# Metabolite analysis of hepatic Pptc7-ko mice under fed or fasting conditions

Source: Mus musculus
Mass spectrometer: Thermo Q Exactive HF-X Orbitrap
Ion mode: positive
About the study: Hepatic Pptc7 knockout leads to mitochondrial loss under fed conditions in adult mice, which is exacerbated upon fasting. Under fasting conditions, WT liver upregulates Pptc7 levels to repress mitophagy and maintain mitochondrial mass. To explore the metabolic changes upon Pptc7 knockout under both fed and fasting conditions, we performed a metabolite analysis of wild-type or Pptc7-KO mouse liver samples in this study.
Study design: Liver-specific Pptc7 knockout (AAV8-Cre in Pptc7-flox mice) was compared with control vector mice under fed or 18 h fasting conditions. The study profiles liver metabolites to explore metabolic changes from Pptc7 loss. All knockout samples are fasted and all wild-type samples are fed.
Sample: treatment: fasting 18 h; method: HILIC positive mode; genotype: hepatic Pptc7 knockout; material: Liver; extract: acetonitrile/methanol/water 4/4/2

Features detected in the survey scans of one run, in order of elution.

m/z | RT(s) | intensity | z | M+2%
210.061 | 103 | 8.1e5 | - | -
166.097 | 104 | 3.3e5 | - | -
148.097 | 105 | 2.0e6 | 1 | -
384.771 | 106 | 1.7e6 | 2 | -
130.086 | 106 | 1.7e6 | 1 | -
81.045 | 106 | 1.1e6 | - | -
256.850 | 106 | 9.7e5 | 3 | -
99.056 | 106 | 7.6e5 | - | -
98.072 | 106 | 7.2e5 | - | -
652.410 | 106 | 9.8e5 | 1 | -
245.222 | 106 | 8.1e5 | 1 | -
182.084 | 108 | 2.5e6 | 1 | 6
120.066 | 108 | 2.8e6 | 1 | -
743.540 | 108 | 1.1e6 | - | -
205.050 | 108 | 7.4e5 | - | -
534.328 | 108 | 3.0e5 | - | -
434.779 | 108 | 2.8e5 | - | -
560.262 | 109 | 4.5e5 | - | -
262.237 | 109 | 2.9e5 | - | -
183.068 | 110 | 9.7e5 | - | -
245.185 | 110 | 3.1e5 | - | -
217.137 | 110 | 3.0e5 | - | -
116.071 | 111 | 8.5e5 | - | -
548.284 | 111 | 4.0e5 | - | -
780.457 | 111 | 1.9e6 | - | -
88.076 | 112 | 8.2e5 | - | -
401.723 | 112 | 5.2e5 | - | -
206.066 | 112 | 3.2e5 | - | -
79.990 | 113 | 1.7e6 | - | -
74.061 | 113 | 6.1e5 | - | -
90.055 | 113 | 2.5e6 | - | -
499.291 | 114 | 3.6e5 | - | -
214.141 | 115 | 2.2e6 | 1 | -
81.045 | 115 | 1.7e6 | - | -
98.072 | 115 | 1.2e6 | - | -
142.122 | 115 | 5.7e5 | - | -
191.509 | 115 | 3.3e5 | - | -
192.813 | 115 | 3.2e5 | - | -
796.526 | 116 | 1.1e6 | 1 | -
156.138 | 116 | 1.1e6 | 1 | -
